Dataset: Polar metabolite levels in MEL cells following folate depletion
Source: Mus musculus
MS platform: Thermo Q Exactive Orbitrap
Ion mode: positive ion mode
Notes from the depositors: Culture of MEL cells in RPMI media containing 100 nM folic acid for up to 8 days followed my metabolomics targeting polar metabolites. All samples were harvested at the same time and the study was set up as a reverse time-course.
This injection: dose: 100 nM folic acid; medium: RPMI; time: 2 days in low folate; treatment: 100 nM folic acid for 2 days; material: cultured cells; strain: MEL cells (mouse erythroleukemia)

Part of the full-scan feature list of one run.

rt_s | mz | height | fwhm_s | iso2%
358 | 203.103 | 9.5e4 | 6 | -
358 | 156.077 | 8.7e4 | 13 | -
358 | 173.056 | 7.8e4 | 17 | -
358 | 113.047 | 7.2e4 | 11 | -
359 | 184.058 | 5.8e5 | 26 | -
359 | 126.053 | 3.0e5 | 17 | -
359 | 132.061 | 1.2e5 | 7 | -
359 | 269.211 | 9.9e4 | 17 | -
359 | 257.151 | 9.6e4 | 3 | -
359 | 768.587 | 9.2e4 | 11 | -
359 | 789.615 | 8.2e4 | 10 | -
359 | 331.117 | 7.6e4 | 4 | -
359 | 522.379 | 7.1e4 | 6 | -
359 | 614.482 | 7.1e4 | 6 | -
359 | 362.172 | 6.8e4 | 3 | -
359 | 286.212 | 6.7e4 | 7 | -
361 | 212.164 | 1.1e5 | 21 | -
361 | 517.421 | 1.1e5 | 13 | -
361 | 98.096 | 9.1e4 | 11 | -
361 | 259.119 | 8.3e4 | 4 | -
361 | 425.301 | 7.4e4 | 16 | -
361 | 648.461 | 7.1e4 | 27 | -
362 | 138.116 | 6.3e5 | 11 | -
362 | 163.073 | 4.3e5 | 24 | -
362 | 370.233 | 3.9e5 | 20 | -
362 | 133.099 | 2.1e5 | 11 | -
362 | 170.096 | 2.0e5 | 154 | -
362 | 127.073 | 1.2e5 | 16 | -
362 | 228.232 | 1.0e5 | 69 | -
362 | 235.913 | 1.0e5 | 6 | -
362 | 291.069 | 8.9e4 | 18 | -
362 | 300.216 | 7.2e4 | 16 | -
362 | 342.170 | 6.8e4 | 6 | -
362 | 75.031 | 6.8e4 | 10 | -
364 | 162.083 | 5.9e5 | 10 | -
364 | 190.107 | 5.7e5 | 132 | -
364 | 137.046 | 4.6e5 | 20 | -
364 | 168.090 | 2.4e5 | 24 | -
364 | 117.074 | 1.7e5 | 29 | -
364 | 91.743 | 1.1e5 | 17 | -
364 | 247.166 | 9.3e4 | 79 | -
364 | 123.040 | 8.4e4 | 7 | -
364 | 369.213 | 7.7e4 | 6 | -
364 | 452.395 | 7.6e4 | 4 | -
364 | 458.274 | 7.4e4 | 16 | -
364 | 747.573 | 6.8e4 | 6 | -
364 | 166.097 | 6.8e4 | 6 | -
365 | 680.478 | 9.9e4 | 33 | -
366 | 469.436 | 2.1e5 | 22 | -
366 | 139.050 | 9.9e4 | 26 | -
366 | 125.107 | 9.6e4 | 73 | -
366 | 227.175 | 9.6e4 | 79 | -
366 | 240.142 | 9.5e4 | 17 | -
366 | 332.163 | 8.9e4 | 31 | -
366 | 134.109 | 8.5e4 | 16 | -
366 | 260.185 | 7.5e4 | 6 | -
366 | 314.146 | 7.5e4 | 17 | -
366 | 280.150 | 7.2e4 | 14 | -
368 | 162.021 | 1.5e5 | 11 | -
368 | 183.168 | 1.2e5 | 50 | -
368 | 663.452 | 1.2e5 | 26 | -
368 | 350.192 | 8.3e4 | 14 | -
368 | 201.087 | 8.2e4 | 49 | -
368 | 214.127 | 8.0e4 | 58 | -
368 | 285.181 | 7.7e4 | 9 | -
368 | 132.062 | 6.8e4 | 9 | -
369 | 162.083 | 4.6e5 | 6 | -
369 | 269.088 | 2.5e5 | 20 | -
371 | 167.154 | 3.2e5 | 330 | -
371 | 162.067 | 1.5e5 | 6 | -
371 | 207.124 | 8.9e4 | 6 | -
371 | 314.268 | 7.0e4 | 9 | -
374 | 158.117 | 8.3e4 | 68 | -
374 | 114.055 | 8.3e4 | 19 | -
374 | 258.108 | 6.9e4 | 7 | -
375 | 199.180 | 2.5e5 | 183 | -
375 | 570.456 | 6.8e4 | 20 | -
376 | 162.084 | 1.6e5 | 11 | -
378 | 243.053 | 7.9e4 | 22 | -
378 | 166.053 | 7.6e4 | 20 | -
378 | 142.123 | 7.4e4 | 68 | -
379 | 185.165 | 2.3e5 | 50 | -
379 | 238.092 | 1.1e5 | 27 | -
379 | 471.105 | 9.8e4 | 46 | -
379 | 151.057 | 9.7e4 | 7 | -
381 | 384.403 | 1.7e5 | 59 | -
381 | 227.079 | 8.1e4 | 7 | -
381 | 173.056 | 7.1e4 | 17 | -
382 | 199.107 | 5.9e5 | 22 | -
382 | 182.190 | 2.4e5 | 30 | -
382 | 215.131 | 1.5e5 | 20 | -
382 | 234.982 | 1.4e5 | 66 | -
382 | 162.112 | 1.2e5 | 16 | -
382 | 241.079 | 1.0e5 | 37 | -
382 | 145.985 | 7.6e4 | 7 | -
382 | 153.051 | 6.8e4 | 61 | -
384 | 158.068 | 6.8e5 | 20 | -
384 | 155.069 | 5.8e5 | 22 | -
384 | 104.053 | 3.5e5 | 23 | -
384 | 235.092 | 2.7e5 | 55 | -
384 | 159.092 | 1.8e5 | 20 | -
384 | 140.044 | 1.5e5 | 14 | -
384 | 151.058 | 1.4e5 | 6 | -
384 | 157.071 | 1.2e5 | 17 | -
384 | 102.055 | 1.1e5 | 40 | -
384 | 146.060 | 9.3e4 | 17 | -
384 | 295.023 | 8.5e4 | 26 | -
384 | 362.119 | 7.9e4 | 18 | -
384 | 172.067 | 7.6e4 | 11 | -
384 | 120.065 | 7.2e4 | 40 | -
384 | 236.998 | 6.8e4 | 19 | -
385 | 210.061 | 5.6e5 | 35 | -
385 | 203.103 | 1.7e5 | 23 | -
385 | 146.027 | 7.6e4 | 43 | -
386 | 207.061 | 3.3e5 | 42 | -
386 | 152.062 | 8.6e4 | 19 | -
388 | 138.055 | 4.0e5 | 7 | -
388 | 371.147 | 3.8e5 | 13 | -
388 | 154.056 | 1.8e5 | 23 | -
388 | 232.092 | 9.6e4 | 14 | -
388 | 134.035 | 7.2e4 | 19 | -
389 | 109.063 | 2.3e5 | 23 | -
389 | 155.075 | 1.4e5 | 23 | -
389 | 150.065 | 1.3e5 | 13 | -
389 | 135.027 | 9.1e4 | 22 | -
389 | 252.053 | 8.7e4 | 36 | -
389 | 228.232 | 8.0e4 | 63 | -
389 | 158.076 | 7.9e4 | 14 | -
389 | 366.175 | 7.6e4 | 16 | -
391 | 383.399 | 6.2e5 | 58 | -
391 | 426.187 | 1.7e5 | 11 | -
391 | 162.998 | 1.2e5 | 74 | -
391 | 245.222 | 1.0e5 | 66 | -
392 | 377.162 | 2.8e5 | 11 | -
392 | 148.043 | 2.7e5 | 22 | -
392 | 364.176 | 9.0e4 | 17 | -
394 | 260.053 | 7.2e5 | 19 | -
394 | 144.065 | 5.0e5 | 22 | -
394 | 365.172 | 4.3e5 | 16 | -
394 | 293.151 | 3.3e5 | 20 | -
394 | 126.055 | 2.6e5 | 27 | -
394 | 168.065 | 2.0e5 | 26 | -
394 | 325.160 | 1.9e5 | 17 | -
394 | 370.132 | 1.6e5 | 19 | -
394 | 348.052 | 1.2e5 | 12 | -
394 | 230.083 | 1.0e5 | 20 | -
394 | 353.191 | 8.5e4 | 20 | -
394 | 266.159 | 8.5e4 | 17 | -
394 | 372.131 | 7.7e4 | 16 | -
394 | 337.141 | 7.3e4 | 15 | -
394 | 203.183 | 6.8e4 | 45 | -
394 | 155.118 | 6.8e4 | 28 | -
395 | 138.055 | 6.1e5 | 19 | -
395 | 248.093 | 1.6e5 | 22 | -
395 | 245.160 | 7.2e4 | 19 | -
395 | 467.167 | 7.1e4 | 18 | -
397 | 371.128 | 5.9e5 | 16 | -
397 | 326.070 | 1.0e5 | 19 | -
397 | 292.155 | 8.7e4 | 13 | -
397 | 160.181 | 7.2e4 | 47 | -
398 | 310.196 | 1.3e5 | 19 | -
398 | 465.168 | 8.4e4 | 14 | -
401 | 160.152 | 7.2e4 | 67 | -
402 | 246.094 | 4.2e5 | 17 | -
402 | 102.128 | 1.1e5 | 27 | -
402 | 150.112 | 1.0e5 | 62 | -
402 | 262.068 | 7.5e4 | 11 | -
405 | 166.107 | 6.0e5 | 16 | -
405 | 90.091 | 1.6e5 | 23 | -
405 | 118.123 | 1.1e5 | 20 | -
411 | 178.123 | 2.3e5 | 28 | -
412 | 237.108 | 5.0e5 | 53 | -
412 | 190.012 | 2.5e5 | 16 | -
412 | 197.114 | 1.4e5 | 16 | -
412 | 240.156 | 8.3e4 | 16 | -
414 | 156.149 | 3.1e5 | 308 | -
414 | 139.018 | 9.0e4 | 73 | -
414 | 229.154 | 7.8e4 | 30 | -
414 | 157.170 | 7.7e4 | 57 | -
415 | 203.139 | 1.6e5 | 18 | -
415 | 185.184 | 1.6e5 | 105 | -
415 | 159.168 | 7.2e4 | 62 | -
417 | 429.245 | 1.9e5 | 24 | -
419 | 286.661 | 1.2e5 | 11 | -
420 | 222.055 | 8.8e4 | 22 | -
420 | 214.634 | 7.4e4 | 6 | -
421 | 168.077 | 2.3e5 | 18 | -
421 | 177.088 | 1.5e5 | 17 | -
421 | 186.196 | 1.4e5 | 50 | -
421 | 129.102 | 1.4e5 | 22 | -
421 | 128.953 | 1.2e5 | 30 | -
421 | 117.139 | 7.9e4 | 40 | -
424 | 158.154 | 7.3e5 | 23 | -
424 | 159.149 | 7.3e5 | 326 | -
424 | 158.165 | 7.2e5 | 359 | -
424 | 89.107 | 4.0e5 | 53 | -
424 | 141.139 | 3.6e5 | 336 | -
424 | 198.087 | 9.5e4 | 15 | -
425 | 280.150 | 2.5e5 | 11 | -
426 | 214.032 | 2.8e5 | 44 | -
